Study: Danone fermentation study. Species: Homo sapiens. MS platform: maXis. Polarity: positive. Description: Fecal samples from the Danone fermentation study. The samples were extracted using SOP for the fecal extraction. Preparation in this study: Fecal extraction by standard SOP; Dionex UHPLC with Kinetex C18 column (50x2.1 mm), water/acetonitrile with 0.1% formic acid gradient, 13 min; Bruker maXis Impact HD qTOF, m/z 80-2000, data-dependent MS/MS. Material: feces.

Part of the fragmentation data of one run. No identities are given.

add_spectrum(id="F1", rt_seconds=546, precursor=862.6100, productMz=np.array([117.0902, 157.1186, 175.1314, 186.1227, 214.1401, 215.1439, 216.9243, 226.9526, 244.1649, 273.1845, 302.2068, 331.2206, 420.7858, 445.2753, 795.5432, 858.5845, 859.0920, 859.5856]), relInt=np.array([71, 24, 45, 35, 22, 57, 21, 44, 39, 21, 34, 33, 21, 22, 23, 58, 100, 66]))

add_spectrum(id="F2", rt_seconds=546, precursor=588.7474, productMz=np.array([81.0313, 157.1016, 184.8902, 216.9216, 226.9511, 380.2422, 389.2581, 475.1622, 506.3240, 553.8514]), relInt=np.array([55, 39, 100, 58, 83, 34, 47, 39, 34, 38]))

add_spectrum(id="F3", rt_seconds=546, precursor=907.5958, productMz=np.array([158.9633, 226.9495, 326.8865, 362.9254, 430.9064, 686.7354, 863.5762, 872.5921, 873.1091, 873.6011, 874.1066, 874.6039, 874.9709, 875.1049, 875.6118, 903.6161, 904.1453, 904.5485]), relInt=np.array([6, 20, 7, 5, 5, 4, 5, 7, 9, 100, 84, 43, 4, 11, 7, 4, 4, 4]))

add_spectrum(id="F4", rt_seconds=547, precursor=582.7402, productMz=np.array([81.0308, 157.1220, 184.8907, 233.1741, 234.1810, 252.8784, 274.1850, 311.8362, 322.2057, 325.2155, 380.2492, 389.2454, 409.2681, 430.2933, 447.2804, 496.2186, 496.3334, 505.3450]), relInt=np.array([100, 72, 57, 74, 50, 53, 57, 43, 48, 54, 62, 58, 70, 45, 53, 47, 45, 54]))

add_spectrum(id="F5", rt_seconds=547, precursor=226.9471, productMz=np.array([90.9766, 108.9904, 111.1169, 158.9642, 159.9655, 167.1822, 226.9510]), relInt=np.array([100, 4, 2, 58, 2, 2, 4]))

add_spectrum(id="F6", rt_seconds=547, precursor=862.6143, productMz=np.array([99.0797, 115.0766, 117.0930, 158.9689, 175.1312, 215.1453, 226.9513, 233.1745, 252.8782, 273.1906, 302.2109, 331.2299, 447.3114, 563.3796, 858.5834, 859.0760, 859.5905, 860.0841]), relInt=np.array([22, 27, 26, 42, 20, 52, 50, 16, 17, 21, 62, 20, 22, 17, 100, 95, 38, 33]))

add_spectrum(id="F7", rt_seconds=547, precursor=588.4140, productMz=np.array([80.9477, 90.9803, 186.1232, 200.9509, 215.1225, 226.9525, 244.1676, 247.8353, 252.8792, 267.1753, 352.8938, 354.8831, 371.2426, 563.3783, 583.3747]), relInt=np.array([67, 44, 68, 41, 40, 44, 40, 100, 61, 55, 76, 41, 76, 50, 44]))

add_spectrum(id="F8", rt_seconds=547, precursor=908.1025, productMz=np.array([87.0419, 147.0080, 162.9973, 216.9232, 226.9505, 273.2022, 362.9344, 430.9138, 457.2683, 837.4510, 872.5886, 873.1078, 873.6033, 874.1047, 874.6062, 875.1201, 875.6118, 905.6722]), relInt=np.array([4, 4, 4, 3, 18, 3, 7, 7, 3, 3, 14, 7, 100, 88, 55, 25, 10, 5]))

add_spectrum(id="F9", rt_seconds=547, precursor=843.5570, productMz=np.array([81.0303, 87.0433, 200.9504, 226.9495, 491.3012, 608.8797, 787.5303, 791.5498, 820.5584, 821.0471, 821.5616, 839.9247, 840.9016, 841.0699, 841.2285, 841.5763, 841.9166, 843.5561]), relInt=np.array([3, 3, 5, 7, 3, 3, 4, 4, 9, 6, 3, 3, 11, 11, 7, 19, 6, 100]))

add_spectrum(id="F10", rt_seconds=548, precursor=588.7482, productMz=np.array([81.0316, 117.0925, 135.0997, 175.1391, 184.8868, 215.1449, 216.9189, 226.9496, 228.8194, 247.8289, 273.1906, 286.8568, 302.2125, 352.8025, 389.2505, 505.3278, 571.3518, 586.4662]), relInt=np.array([45, 67, 46, 48, 55, 69, 46, 92, 58, 53, 65, 65, 66, 61, 100, 51, 45, 46]))

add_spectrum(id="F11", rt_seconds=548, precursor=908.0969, productMz=np.array([158.9635, 184.8881, 226.9514, 252.8829, 362.9270, 430.9206, 588.5510, 836.0968, 843.5526, 864.5780, 872.5955, 873.6069, 874.1069, 874.6102, 874.6894, 875.1060, 875.5975, 904.1096]), relInt=np.array([3, 3, 18, 3, 2, 6, 2, 3, 4, 3, 13, 100, 75, 41, 3, 21, 6, 2]))

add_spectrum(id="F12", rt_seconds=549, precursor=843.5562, productMz=np.array([87.0445, 158.9618, 226.9487, 764.5422, 791.5306, 792.0349, 820.5487, 821.0594, 821.1101, 821.5575, 840.5967, 840.9103, 841.0904, 841.2338, 841.5176, 841.5781, 841.9048, 843.5575]), relInt=np.array([6, 1, 2, 1, 1, 2, 6, 7, 2, 3, 1, 2, 7, 4, 2, 12, 5, 100]))

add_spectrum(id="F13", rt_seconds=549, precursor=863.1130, productMz=np.array([117.0906, 175.1352, 215.1443, 226.9512, 244.1659, 273.1876, 302.2055, 302.7211, 331.2263, 389.2747, 621.4191, 679.4470, 737.4983, 795.5448, 858.5709, 859.0835, 859.5814, 860.0790]), relInt=np.array([52, 24, 45, 30, 50, 32, 17, 19, 20, 25, 21, 19, 26, 26, 21, 100, 65, 29]))

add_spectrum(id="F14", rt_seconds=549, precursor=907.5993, productMz=np.array([158.9630, 226.9496, 228.9489, 362.9161, 388.8541, 478.7522, 837.6792, 843.5677, 872.6059, 873.0994, 873.6058, 874.0176, 874.1083, 874.6139, 875.1003, 875.6102, 903.5551, 904.5994]), relInt=np.array([5, 14, 3, 3, 4, 3, 3, 3, 9, 5, 100, 5, 93, 53, 15, 10, 4, 3]))

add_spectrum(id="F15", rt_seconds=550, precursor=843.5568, productMz=np.array([87.0455, 184.8917, 226.9511, 764.8625, 791.5274, 792.0351, 792.5337, 797.5350, 820.5573, 821.0536, 821.5513, 822.0566, 840.9119, 841.0801, 841.2373, 841.5853, 841.9158, 843.5598]), relInt=np.array([3, 1, 2, 1, 1, 1, 1, 1, 4, 5, 2, 1, 2, 6, 3, 14, 4, 100]))

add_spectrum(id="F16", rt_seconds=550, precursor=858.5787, productMz=np.array([81.0301, 117.0893, 184.8864, 216.9199, 226.9487, 244.1651, 273.1863, 389.2481, 563.3871, 621.4260, 679.4591, 737.5118, 835.5966, 836.0690, 855.0833, 855.6499, 856.1118, 858.5801]), relInt=np.array([6, 8, 7, 7, 13, 7, 9, 11, 6, 9, 14, 7, 7, 7, 7, 9, 8, 100]))

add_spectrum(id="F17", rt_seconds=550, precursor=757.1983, productMz=np.array([81.0313, 87.0458, 117.0899, 186.1281, 216.9224, 226.9513, 267.1782, 273.1885, 380.2413, 389.2579, 447.2860, 467.3098, 496.3309, 525.3527, 612.4211, 679.4620, 733.4949, 737.5059]), relInt=np.array([43, 46, 100, 52, 49, 67, 61, 44, 57, 57, 48, 55, 69, 56, 46, 44, 54, 69]))

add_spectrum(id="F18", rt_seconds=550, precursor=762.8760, productMz=np.array([87.0420, 99.0785, 101.0955, 216.9251, 313.2016, 331.2104, 430.9141, 467.3104, 467.8039, 496.3344, 505.3306, 525.3528, 621.4240, 679.4529, 737.4977, 745.5060, 759.2424, 762.8774]), relInt=np.array([27, 29, 25, 31, 44, 27, 27, 52, 26, 39, 28, 31, 48, 38, 42, 26, 29, 100]))

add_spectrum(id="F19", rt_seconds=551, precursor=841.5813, productMz=np.array([87.0431, 117.0905, 158.9629, 226.9524, 430.9202, 566.8903, 791.5284, 792.0381, 792.5402, 797.5620, 820.5569, 821.0558, 821.5604, 838.0644, 839.1148, 839.2449, 839.8975, 841.5801]), relInt=np.array([15, 6, 14, 31, 8, 10, 7, 15, 12, 8, 54, 53, 20, 7, 11, 10, 7, 100]))

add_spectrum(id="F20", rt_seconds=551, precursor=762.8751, productMz=np.array([99.0805, 101.0697, 117.0908, 226.9518, 233.1729, 286.8588, 363.9108, 438.2886, 467.3154, 496.3327, 545.3752, 554.3702, 563.3727, 677.4412, 733.4926, 737.5156, 757.2047, 762.8819]), relInt=np.array([31, 34, 28, 65, 26, 25, 27, 25, 42, 35, 29, 25, 33, 25, 27, 30, 25, 100]))

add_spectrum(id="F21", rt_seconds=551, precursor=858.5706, productMz=np.array([99.0803, 117.0919, 158.9643, 184.8887, 215.1442, 226.9539, 252.8810, 352.8864, 380.8188, 389.2567, 420.8804, 429.2855, 679.4624, 835.5944, 836.0692, 855.6630, 856.6532, 858.5806]), relInt=np.array([12, 8, 7, 7, 11, 22, 6, 7, 6, 9, 6, 6, 7, 8, 9, 13, 6, 100]))

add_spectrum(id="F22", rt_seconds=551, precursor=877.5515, productMz=np.array([843.5570, 844.0627, 873.0890, 873.6062, 874.1087, 874.6088, 875.1097, 875.6105]), relInt=np.array([5, 4, 3, 77, 100, 61, 22, 8]))

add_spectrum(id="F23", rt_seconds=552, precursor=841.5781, productMz=np.array([87.0442, 117.0883, 158.9642, 226.9523, 341.1895, 566.8857, 791.5015, 792.0322, 792.5304, 798.5843, 820.5560, 821.0543, 821.5598, 822.0740, 822.5530, 837.5571, 837.6165, 841.5790]), relInt=np.array([18, 9, 10, 29, 11, 13, 10, 20, 10, 7, 70, 55, 32, 18, 7, 11, 7, 100]))

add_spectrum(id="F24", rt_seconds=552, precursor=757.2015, productMz=np.array([81.0324, 99.0802, 117.0918, 215.1481, 226.9519, 247.8291, 267.1744, 286.8607, 305.8739, 306.2117, 325.2215, 371.2450, 389.2529, 409.2770, 447.2974, 467.3086, 496.3355, 525.3699]), relInt=np.array([86, 73, 89, 67, 88, 89, 80, 94, 67, 71, 64, 95, 66, 64, 70, 100, 86, 86]))

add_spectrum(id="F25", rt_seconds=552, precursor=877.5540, productMz=np.array([843.5621, 844.0580, 844.5629, 873.6033, 874.1066, 874.6088, 875.1105, 875.6136]), relInt=np.array([5, 6, 3, 85, 100, 65, 22, 9]))

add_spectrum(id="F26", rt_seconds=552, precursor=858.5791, productMz=np.array([90.9760, 117.0891, 157.1219, 158.9648, 186.1236, 215.1468, 226.9496, 352.8044, 362.9250, 556.7658, 621.4210, 737.5001, 835.5827, 854.6069, 855.6075, 856.6097, 856.6841, 858.5895]), relInt=np.array([9, 11, 10, 19, 24, 9, 20, 10, 9, 10, 10, 10, 12, 10, 14, 16, 10, 100]))

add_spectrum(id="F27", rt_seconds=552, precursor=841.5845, productMz=np.array([87.0441, 200.9516, 203.1260, 226.9503, 362.9292, 566.8893, 634.8827, 762.5247, 764.5397, 765.1899, 791.5361, 792.0371, 820.5604, 821.0513, 821.5604, 822.2206, 839.5596, 841.5825]), relInt=np.array([26, 6, 7, 9, 7, 9, 7, 9, 6, 6, 9, 10, 36, 42, 17, 7, 6, 100]))

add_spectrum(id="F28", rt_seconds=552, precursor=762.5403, productMz=np.array([117.0930, 158.9630, 206.1455, 226.9505, 371.2460, 389.2586, 409.2704, 447.2922, 467.3172, 467.8133, 496.8312, 525.3628, 525.8646, 563.3723, 621.4241, 679.4673, 699.4939, 760.5491]), relInt=np.array([25, 36, 34, 100, 28, 40, 33, 56, 40, 33, 36, 64, 39, 35, 30, 28, 27, 40]))

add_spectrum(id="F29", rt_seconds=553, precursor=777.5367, productMz=np.array([87.0448, 117.0962, 157.1218, 200.9512, 226.9476, 331.2161, 336.9336, 351.2493, 439.8701, 532.0098, 757.0191, 773.5276, 773.9708, 774.1969, 774.5449, 775.5120, 776.0162, 777.5337]), relInt=np.array([9, 5, 8, 5, 5, 5, 6, 5, 5, 4, 6, 7, 5, 15, 4, 5, 4, 100]))

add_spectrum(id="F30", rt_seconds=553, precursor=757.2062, productMz=np.array([81.0306, 87.0441, 101.0963, 117.0897, 175.1360, 186.1250, 267.1783, 325.2225, 351.2221, 420.8804, 438.2829, 438.7967, 447.2942, 467.3125, 496.3347, 505.3357, 545.3634, 583.3930]), relInt=np.array([53, 88, 50, 65, 100, 60, 51, 63, 56, 52, 58, 56, 66, 92, 65, 46, 48, 53]))
